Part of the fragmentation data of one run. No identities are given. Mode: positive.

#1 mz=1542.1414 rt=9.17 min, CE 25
184.0728=100%
185.0762=7%
785.5867=6%
758.5678=6%
784.5837=6%
759.5714=6%
86.0968=4%
198.0885=2%
124.9996=2%
104.1071=1%

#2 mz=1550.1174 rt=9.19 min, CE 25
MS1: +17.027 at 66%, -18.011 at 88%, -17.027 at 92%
184.0729=100%
185.0763=6%
785.5874=6%
784.5833=6%
835.6035=5%
834.5995=4%
86.0968=3%
124.9997=2%

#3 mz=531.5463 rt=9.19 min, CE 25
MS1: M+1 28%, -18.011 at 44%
271.3117=100%
289.3221=14%
513.5363=10%
259.3117=9%
495.5267=3%
242.2477=2%
483.5247=2%
270.3059=1%

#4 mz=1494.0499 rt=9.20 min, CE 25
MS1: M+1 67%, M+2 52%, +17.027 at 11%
637.5175=100%
575.5019=69%
184.0729=3%
95.0858=3%
81.0703=3%
327.2882=3%
778.5364=2%
109.1013=2%
93.0702=2%
91.0546=2%
83.0859=1%
354.2784=1%
385.2723=1%
253.2522=1%
131.0854=1%
123.1169=1%
97.1014=1%
119.0855=1%
263.2362=1%
239.2366=1%
85.1016=1%
79.0547=1%
117.0699=1%

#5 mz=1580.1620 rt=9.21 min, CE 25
184.0729=100%
796.5836=10%
784.5837=10%
1580.1604=4%
86.0968=4%
124.9997=2%
198.0886=2%
185.0760=1%
184.1117=1%

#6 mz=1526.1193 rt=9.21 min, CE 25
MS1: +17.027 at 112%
184.0729=100%
637.5180=8%
638.5213=8%
185.0762=7%
785.5867=7%
811.6017=7%
784.5833=7%
810.5989=6%
385.2725=5%
86.0967=3%
386.2759=2%
364.2599=2%
124.9997=2%

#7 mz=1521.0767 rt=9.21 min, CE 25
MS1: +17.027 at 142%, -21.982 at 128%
184.0729=100%
638.5213=62%
602.5213=48%
637.5181=40%
601.5184=36%
639.5248=30%
603.5245=23%
806.5670=19%
385.2725=16%
95.0858=5%
81.0703=4%
758.5696=4%
86.0968=3%
109.1012=3%
623.4986=3%
664.5361=3%
390.2749=3%
364.2588=2%
780.5522=2%
91.0544=2%
93.0702=2%
575.5027=2%
185.0762=2%
121.1011=2%
131.0854=2%
79.0544=2%
782.5697=2%
327.2886=2%

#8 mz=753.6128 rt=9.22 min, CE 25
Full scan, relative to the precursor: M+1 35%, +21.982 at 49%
184.0729=100%
753.6115=6%
86.0968=4%
124.9998=2%

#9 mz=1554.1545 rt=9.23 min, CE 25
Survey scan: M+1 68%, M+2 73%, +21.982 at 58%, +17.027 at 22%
184.0728=100%
601.5179=12%
758.5678=9%
796.5836=9%
86.0968=4%
1554.1466=4%
185.0761=2%
124.9996=2%
811.6014=2%
638.5218=2%
198.0887=1%
637.5175=1%
575.5021=1%
810.5970=1%
772.5833=1%
812.6081=1%

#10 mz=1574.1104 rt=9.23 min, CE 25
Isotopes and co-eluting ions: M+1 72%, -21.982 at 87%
184.0729=100%
796.5836=18%
86.0968=3%
808.5828=3%
124.9998=2%
832.5833=1%
185.0761=1%

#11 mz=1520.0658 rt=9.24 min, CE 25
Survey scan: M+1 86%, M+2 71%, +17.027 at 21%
637.5174=100%
601.5176=80%
184.0729=9%
95.0858=4%
81.0703=3%
663.5329=3%
327.2884=2%
778.5363=2%
109.1013=2%
575.5015=2%
265.2517=2%
93.0702=2%
91.0545=2%
385.2724=2%
83.0860=2%
121.1011=2%
123.1168=2%
354.2791=2%
97.1014=1%
131.0853=1%
602.5224=1%
253.2521=1%
79.0547=1%
119.0855=1%
742.5346=1%
135.1165=1%
263.2361=1%
133.1010=1%

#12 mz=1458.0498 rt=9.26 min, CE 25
601.5178=100%
575.5021=89%
95.0858=3%
81.0703=3%
263.2364=3%
306.2782=3%
109.1013=2%
265.2520=2%
742.5356=2%
337.2726=2%
123.1168=2%
716.5230=2%
83.0859=2%
239.2363=1%
121.1011=1%
135.1165=1%
97.1015=1%
143.8692=1%

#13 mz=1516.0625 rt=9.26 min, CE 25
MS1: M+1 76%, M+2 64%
601.5177=100%
184.0730=79%
385.2726=62%
390.2756=24%
758.5686=9%
633.5236=7%
185.0764=5%
773.5866=5%
95.0858=5%
81.0703=5%
774.5626=4%
772.5857=3%
93.0702=3%
86.0969=3%
121.1011=3%
109.1013=3%
91.0546=2%
119.0855=2%
107.0856=2%
265.2521=2%
79.0546=2%
292.2995=2%
133.1009=2%
135.1166=2%
105.0701=2%
131.0854=2%
263.2359=2%
83.0859=1%

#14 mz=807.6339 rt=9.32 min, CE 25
184.0729=100%
185.0762=10%
86.0968=4%
124.9996=3%
624.5036=1%

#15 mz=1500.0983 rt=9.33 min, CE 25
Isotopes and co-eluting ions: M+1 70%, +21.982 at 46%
184.0729=100%
758.5680=16%
784.5836=7%
86.0968=3%
124.9998=1%

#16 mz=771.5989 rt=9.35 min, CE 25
184.0729=100%
185.0764=33%
186.0773=25%
771.6003=8%
602.5219=5%
86.0967=4%
187.0805=3%
630.5447=2%
124.9996=2%
87.0999=1%
104.1070=1%

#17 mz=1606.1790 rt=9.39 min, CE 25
184.0728=100%
834.5990=10%
772.5835=10%
86.0968=4%
1606.1774=3%
124.9997=2%
198.0886=2%
104.1071=1%

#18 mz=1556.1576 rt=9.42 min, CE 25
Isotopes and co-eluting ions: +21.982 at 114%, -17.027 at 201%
184.0730=100%
772.5837=11%
784.5829=11%
1556.1578=6%
649.5172=5%
625.5178=4%
86.0968=4%
185.0764=3%
601.5190=2%
198.0880=2%
124.9995=2%
602.5246=1%
104.1071=1%
184.1119=1%
773.5851=1%

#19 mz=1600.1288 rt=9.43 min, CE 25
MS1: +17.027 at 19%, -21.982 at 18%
184.0728=100%
834.5987=25%
86.0968=4%
124.9997=2%

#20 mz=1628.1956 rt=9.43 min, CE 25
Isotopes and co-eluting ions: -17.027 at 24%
184.0728=100%
794.6035=8%
795.6072=8%
185.0762=6%
835.6023=5%
834.5988=5%
86.0968=4%
198.0886=2%
124.9996=2%
104.1071=1%

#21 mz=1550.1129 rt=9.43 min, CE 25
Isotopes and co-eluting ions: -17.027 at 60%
184.0729=100%
834.5991=23%
86.0968=3%
784.5814=2%
124.9996=2%

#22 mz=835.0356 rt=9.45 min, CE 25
184.0729=100%
86.0968=5%
124.9998=3%

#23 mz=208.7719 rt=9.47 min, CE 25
141.8472=100%

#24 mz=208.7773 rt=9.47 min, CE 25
75.8927=100%
87.6588=92%
168.5152=81%
160.3063=79%
153.9053=77%

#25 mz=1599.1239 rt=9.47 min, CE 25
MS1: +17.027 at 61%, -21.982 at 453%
184.0730=100%
835.6032=12%
834.5989=12%
185.0764=7%
86.0968=4%
124.9998=2%
857.5850=2%
674.5201=2%
856.5806=2%
673.5175=1%
797.5054=1%

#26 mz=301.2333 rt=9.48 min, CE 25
109.1009=100%
127.0651=80%

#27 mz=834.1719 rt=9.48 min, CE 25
184.0730=100%
86.0969=4%
124.9998=2%

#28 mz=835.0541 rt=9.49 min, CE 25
184.0729=100%
86.0968=5%
124.9996=2%

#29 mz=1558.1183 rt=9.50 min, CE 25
184.0729=100%
835.6024=14%
834.5992=12%
185.0762=6%
86.0968=3%
124.9997=2%

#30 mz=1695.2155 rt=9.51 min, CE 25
184.0729=100%
861.6183=6%
860.6147=6%
834.5995=6%
835.6016=6%
185.0762=5%
86.0968=5%
1695.2079=3%
124.9997=2%
198.0885=2%
104.1072=1%

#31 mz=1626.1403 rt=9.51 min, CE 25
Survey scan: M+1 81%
184.0729=100%
834.5991=21%
86.0968=4%
124.9997=2%

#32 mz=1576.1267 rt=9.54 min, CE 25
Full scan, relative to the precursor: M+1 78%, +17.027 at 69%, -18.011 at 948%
184.0729=100%
834.5992=21%
86.0968=4%
124.9996=2%
185.0760=2%
835.6021=2%
836.6102=1%

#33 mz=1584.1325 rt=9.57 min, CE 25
184.0729=100%
835.6026=14%
834.5993=12%
185.0763=6%
86.0968=3%
124.9997=2%

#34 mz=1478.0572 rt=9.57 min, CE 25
184.0730=100%
613.5186=34%
614.5217=31%
361.2726=17%
327.2884=12%
364.2602=9%
185.0764=9%
745.5923=7%
744.5886=7%
362.2763=6%
735.5714=6%
734.5685=6%
86.0968=4%
328.2917=4%
203.1792=3%
365.2630=3%
736.5748=3%
95.0859=3%
119.0855=2%
81.0704=2%
91.0545=2%
186.0770=2%
583.5060=2%
269.2246=2%
198.0888=2%
478.3300=1%
279.2683=1%
124.9996=1%

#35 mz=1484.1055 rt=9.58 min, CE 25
184.0729=100%
734.5682=13%
735.5715=12%
185.0762=6%
86.0968=3%
124.9997=2%

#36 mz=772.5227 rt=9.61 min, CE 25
184.0730=100%
86.0968=4%
124.9998=2%
185.0762=2%
713.4512=2%
162.9552=2%

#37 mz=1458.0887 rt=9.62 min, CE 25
184.0729=100%
734.5681=27%
86.0968=3%
124.9998=1%

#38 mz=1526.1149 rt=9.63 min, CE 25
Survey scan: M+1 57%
184.0729=100%
734.5681=23%
86.0968=3%
760.5833=2%
124.9997=2%
185.0762=1%

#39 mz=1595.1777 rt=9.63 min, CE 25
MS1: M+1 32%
184.0729=100%
835.6027=6%
185.0761=6%
760.5837=6%
834.5995=5%
761.5870=5%
86.0968=4%
1595.1809=4%
124.9996=2%
198.0886=2%
104.1071=1%
184.1118=1%

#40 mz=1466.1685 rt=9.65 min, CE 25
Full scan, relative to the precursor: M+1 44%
184.0729=100%
185.0762=7%
734.5679=5%
735.5717=5%
1466.1689=4%
86.0968=3%
732.6094=3%
731.6047=3%
104.1071=2%
124.9997=1%
198.0885=1%

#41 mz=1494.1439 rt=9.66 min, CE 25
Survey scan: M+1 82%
184.0728=100%
760.5834=12%
734.5680=12%
1494.1459=6%
86.0968=4%
198.0886=2%
124.9997=1%

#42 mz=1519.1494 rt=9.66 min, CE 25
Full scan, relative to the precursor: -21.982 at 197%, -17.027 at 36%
184.0729=100%
760.5833=7%
185.0762=6%
761.5872=5%
1519.1497=5%
758.5671=5%
759.5712=5%
86.0968=4%
198.0886=3%
124.9997=2%
104.1072=1%

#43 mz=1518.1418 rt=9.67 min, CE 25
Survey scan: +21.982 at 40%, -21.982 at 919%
184.0728=100%
760.5833=10%
758.5672=10%
1518.1477=6%
86.0968=4%
198.0886=2%
146.9814=1%
124.9997=1%
782.5648=1%
783.5703=1%
784.5784=1%
185.0760=1%
104.1071=1%

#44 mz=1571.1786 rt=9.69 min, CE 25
184.0728=100%
811.6020=6%
185.0761=6%
760.5839=6%
810.5986=5%
761.5871=5%
1571.1804=5%
86.0968=4%
198.0887=2%
124.9997=2%
104.1071=1%

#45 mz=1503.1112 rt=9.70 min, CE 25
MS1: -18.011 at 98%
184.0729=100%
761.5872=15%
760.5837=15%
185.0764=7%
86.0967=3%
124.9998=2%

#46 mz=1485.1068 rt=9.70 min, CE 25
184.0730=100%
760.5834=15%
761.5875=14%
185.0763=7%
86.0968=3%
124.9998=1%

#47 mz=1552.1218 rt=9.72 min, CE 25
184.0727=100%
760.5828=25%
86.0967=3%
124.9995=2%
810.5975=2%

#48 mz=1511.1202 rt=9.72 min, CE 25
184.0728=100%
760.5833=13%
761.5869=11%
185.0761=6%
86.0967=3%
811.6018=3%
810.6013=2%
124.9996=1%
184.1118=1%

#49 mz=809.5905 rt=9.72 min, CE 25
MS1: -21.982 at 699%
184.0728=100%
185.0763=10%
86.0967=5%
809.5859=4%
124.9995=3%
186.0769=2%

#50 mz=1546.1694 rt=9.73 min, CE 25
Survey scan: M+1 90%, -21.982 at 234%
184.0727=100%
760.5829=10%
786.5982=10%
1546.1731=5%
86.0967=4%
185.0759=3%
198.0884=2%
124.9995=2%
811.6006=1%
735.5695=1%
104.1070=1%

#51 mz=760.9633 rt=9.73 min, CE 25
184.0728=100%
86.0967=4%
124.9995=2%

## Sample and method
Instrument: Thermo Q Exactive Plus Orbitrap
Study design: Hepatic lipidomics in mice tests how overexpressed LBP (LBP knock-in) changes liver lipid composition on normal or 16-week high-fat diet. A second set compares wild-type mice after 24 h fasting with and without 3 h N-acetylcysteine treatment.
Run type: pooled QC
Method: positive mode, reversed phase C18
Sample: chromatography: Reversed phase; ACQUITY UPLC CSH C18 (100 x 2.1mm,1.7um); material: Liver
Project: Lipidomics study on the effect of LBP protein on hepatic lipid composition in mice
